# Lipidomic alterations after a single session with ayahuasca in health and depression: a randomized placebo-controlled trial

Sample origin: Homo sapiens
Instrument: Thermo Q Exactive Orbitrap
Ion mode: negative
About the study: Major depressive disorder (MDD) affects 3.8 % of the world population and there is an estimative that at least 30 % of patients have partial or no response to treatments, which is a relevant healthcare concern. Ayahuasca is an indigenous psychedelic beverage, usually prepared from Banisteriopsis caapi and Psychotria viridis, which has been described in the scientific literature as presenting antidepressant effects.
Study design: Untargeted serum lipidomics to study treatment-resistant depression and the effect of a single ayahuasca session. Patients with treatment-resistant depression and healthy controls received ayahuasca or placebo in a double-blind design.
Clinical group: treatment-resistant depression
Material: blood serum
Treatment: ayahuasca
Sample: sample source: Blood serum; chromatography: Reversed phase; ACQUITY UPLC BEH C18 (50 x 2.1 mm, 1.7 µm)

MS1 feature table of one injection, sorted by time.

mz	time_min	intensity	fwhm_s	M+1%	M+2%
289.129	0.67	7.4e4	5	-	-
470.279	0.67	7.4e4	13	-	-
387.202	0.67	6.8e4	16	-	-
146.960	0.70	1.1e5	13	-	-
467.312	0.71	1.3e5	10	-	-
377.004	0.71	6.7e4	14	-	-
192.947	0.73	1.5e5	3	-	-
163.896	0.73	7.2e4	10	-	-
141.011	0.75	3.4e5	5	-	-
134.865	0.75	2.8e5	4	-	-
140.913	0.75	2.6e5	4	-	-
134.895	0.75	2.2e5	3	-	-
212.002	0.75	2.0e5	4	-	-
165.005	0.75	1.9e5	5	-	-
520.844	0.75	1.8e5	3	-	-
170.985	0.75	1.7e5	4	-	-
192.959	0.75	1.7e5	4	-	-
188.986	0.75	1.4e5	3	-	-
141.008	0.75	1.3e5	28	-	-
290.883	0.75	1.2e5	7	-	-
251.981	0.75	1.2e5	4	-	-
115.004	0.75	1.1e5	4	-	-
334.863	0.75	1.0e5	4	-	-
181.000	0.75	9.4e4	3	-	-
417.322	0.75	7.2e4	12	-	-
234.983	0.75	6.9e4	4	-	-
431.228	0.75	6.8e4	6	-	-
282.948	0.76	4.1e5	7	-	-
118.970	0.76	3.4e5	8	-	-
271.985	0.76	3.0e5	4	-	-
223.985	0.76	2.9e5	4	-	-
444.864	0.76	2.9e5	4	-	-
290.906	0.76	2.6e5	4	-	-
172.991	0.76	2.4e5	4	-	-
154.919	0.76	2.2e5	3	-	-
176.901	0.76	2.1e5	4	-	-
260.873	0.76	1.9e5	4	-	-
426.853	0.76	1.6e5	3	-	-
168.024	0.76	1.6e5	7	-	-
142.910	0.76	1.5e5	11	-	-
230.917	0.76	1.4e5	5	-	-
245.049	0.76	1.4e5	3	-	-
258.904	0.76	1.2e5	4	-	-
425.053	0.76	1.2e5	7	-	-
350.850	0.76	1.2e5	4	-	-
274.897	0.76	1.1e5	5	-	-
259.028	0.76	1.1e5	4	-	-
203.002	0.76	9.9e4	3	-	-
157.051	0.76	9.4e4	32	-	-
165.894	0.76	8.9e4	8	-	-
372.886	0.76	8.8e4	15	-	-
113.061	0.76	8.6e4	168	-	-
340.906	0.76	8.4e4	4	-	-
118.942	0.76	8.0e4	3	-	-
255.124	0.76	7.7e4	17	-	-
312.920	0.76	6.8e4	4	-	-
131.035	0.77	2.1e5	4	-	-
117.019	0.77	1.9e5	5	-	-
251.999	0.77	1.6e5	4	-	-
364.951	0.77	1.3e5	7	-	-
182.032	0.77	9.6e4	4	-	-
362.982	0.77	9.6e4	9	-	-
198.975	0.77	8.1e4	15	-	-
140.972	0.78	2.1e5	7	-	-
315.145	0.78	1.7e5	7	-	-
367.158	0.78	1.5e5	4	-	-
445.208	0.78	1.1e5	4	-	-
369.174	0.79	1.0e5	4	-	-
128.035	0.79	7.2e4	9	-	-
291.008	0.82	2.0e5	28	-	-
284.991	0.82	9.1e4	6	-	-
145.087	0.82	8.5e4	48	-	-
181.051	0.82	8.4e4	6	-	-
371.170	0.82	7.4e4	7	-	-
140.972	0.83	2.6e5	10	-	-
440.949	0.83	1.3e5	24	-	-
500.916	0.83	1.2e5	27	-	-
345.015	0.83	1.2e5	27	-	-
117.056	0.83	1.0e5	35	-	-
131.071	0.83	1.0e5	33	-	-
231.943	0.83	8.6e4	38	-	-
146.960	0.84	1.8e5	7	-	-
146.961	0.84	1.3e5	7	-	-
125.043	0.84	1.2e5	29	-	-
159.103	0.84	9.4e4	9	-	-
474.908	0.84	9.1e4	24	-	-
214.968	0.84	8.5e4	81	-	-
229.144	0.84	7.8e4	64	-	-
146.918	0.84	7.7e4	11	-	-
467.312	0.86	1.5e5	7	-	-
469.029	0.86	1.4e5	7	-	-
373.010	0.86	1.2e5	25	-	-
149.061	0.86	1.0e5	32	-	-
552.831	0.86	7.3e4	6	-	-
434.953	0.86	6.8e4	8	-	-
359.208	0.86	6.8e4	14	-	-
141.061	0.87	2.3e5	13	-	-
125.900	0.87	1.8e5	13	-	-
478.934	0.87	1.8e5	35	-	-
236.105	0.87	1.8e5	4	-	-
378.153	0.87	1.4e5	3	-	-
375.179	0.88	2.4e5	4	-	-
239.129	0.88	2.2e5	7	-	-
269.131	0.88	1.6e5	4	-	-
221.154	0.88	1.1e5	4	-	-
116.935	0.88	7.6e4	60	-	-
303.145	0.88	7.1e4	11	-	-
297.153	0.89	4.0e5	7	-	-
474.854	0.89	2.5e5	37	30	-
265.148	0.89	2.1e5	5	-	-
534.820	0.89	1.2e5	18	-	-
416.884	0.89	8.8e4	32	-	-
271.228	0.89	8.6e4	9	-	-
616.823	0.89	8.2e4	37	-	-
146.046	0.89	8.1e4	7	-	-
436.858	0.89	7.3e4	4	-	-
333.156	0.89	6.7e4	14	-	-
255.960	0.91	2.6e5	64	-	-
316.924	0.91	1.8e5	64	-	-
396.876	0.91	1.6e5	32	-	-
376.891	0.91	1.4e5	5	-	-
172.966	0.91	1.1e5	7	-	-
393.171	0.91	1.1e5	4	-	-
396.146	0.91	1.0e5	6	-	-
336.910	0.92	4.3e5	39	17	-
332.884	0.92	1.6e5	10	-	-
356.975	0.92	1.6e5	13	-	-
654.808	0.92	1.1e5	9	-	-
410.162	0.92	1.0e5	9	-	-
382.915	0.92	7.8e4	28	-	-
470.828	0.92	7.5e4	6	-	-
392.851	0.92	6.9e4	4	-	-
358.945	0.93	3.0e5	32	-	-
181.009	0.93	1.9e5	32	-	-
163.040	0.93	9.5e4	29	-	-
116.080	0.93	7.9e4	141	-	-
294.943	0.93	7.6e4	10	-	-
161.046	0.94	1.8e5	8	-	-
119.035	0.94	1.2e5	4	-	-
131.035	0.94	7.2e4	18	-	-
496.890	0.95	1.5e5	37	-	-
223.082	0.95	1.3e5	4	-	-
143.035	0.95	1.2e5	4	-	-
239.077	0.95	1.1e5	4	-	-
101.024	0.95	8.9e4	6	-	-
279.039	0.95	8.0e4	3	-	-
174.002	0.97	1.4e5	4	-	-
125.900	0.97	1.3e5	7	-	-
113.024	0.97	1.3e5	5	-	-
124.007	0.97	8.9e4	4	-	-
155.108	0.97	8.5e4	198	-	-
203.023	0.97	7.7e4	12	-	-
418.967	0.98	2.3e5	26	-	-
240.945	0.98	1.4e5	26	-	-
463.012	0.98	1.3e5	9	-	-
199.053	0.98	9.6e4	19	-	-
285.207	0.98	6.9e4	5	-	-
146.983	0.98	6.9e4	7	-	-
146.971	0.99	1.6e5	32	-	-
300.009	0.99	1.0e5	71	-	-
433.208	0.99	9.5e4	7	-	-
467.192	0.99	9.2e4	4	-	-
141.028	0.99	8.9e4	18	-	-
135.031	0.99	7.5e4	3	-	-
197.118	0.99	6.8e4	6	-	-
283.191	0.99	6.7e4	8	-	-
141.062	1.00	2.6e5	18	-	-
556.856	1.00	1.4e5	37	39	-
388.029	1.00	1.1e5	10	-	-
118.041	1.00	9.1e4	79	-	-
169.123	1.00	8.8e4	21	-	-
213.056	1.00	8.1e4	4	-	-
197.963	1.02	2.4e5	46	-	-
171.028	1.02	1.0e5	13	-	-
267.233	1.02	7.1e4	13	-	-
151.040	1.03	3.5e5	9	-	-
438.177	1.03	2.3e5	4	-	-
136.017	1.03	1.4e5	10	-	-
172.965	1.03	8.6e4	8	-	-
175.954	1.03	7.5e4	53	-	-
227.053	1.03	7.0e4	4	-	-
301.166	1.03	6.9e4	16	-	-
452.072	1.03	6.9e4	35	-	-
411.158	1.04	2.9e5	5	30	37
277.108	1.04	1.9e5	3	-	-
141.000	1.04	9.6e4	8	-	-
241.057	1.04	8.2e4	4	-	-
337.236	1.04	7.9e4	29	-	-
358.891	1.04	6.9e4	6	-	-
180.067	1.05	2.1e5	12	-	-
297.134	1.05	1.6e5	4	-	-
487.306	1.05	8.1e4	4	-	-
898.578	1.05	7.7e4	37	-	-
191.056	1.05	6.7e4	8	-	-
514.324	1.07	1.2e5	4	-	-
456.843	1.07	1.0e5	24	-	-
122.033	1.07	9.6e4	30	-	-
477.213	1.08	3.9e5	4	22	-
312.172	1.08	1.7e5	9	-	-
406.936	1.08	8.3e4	9	-	-
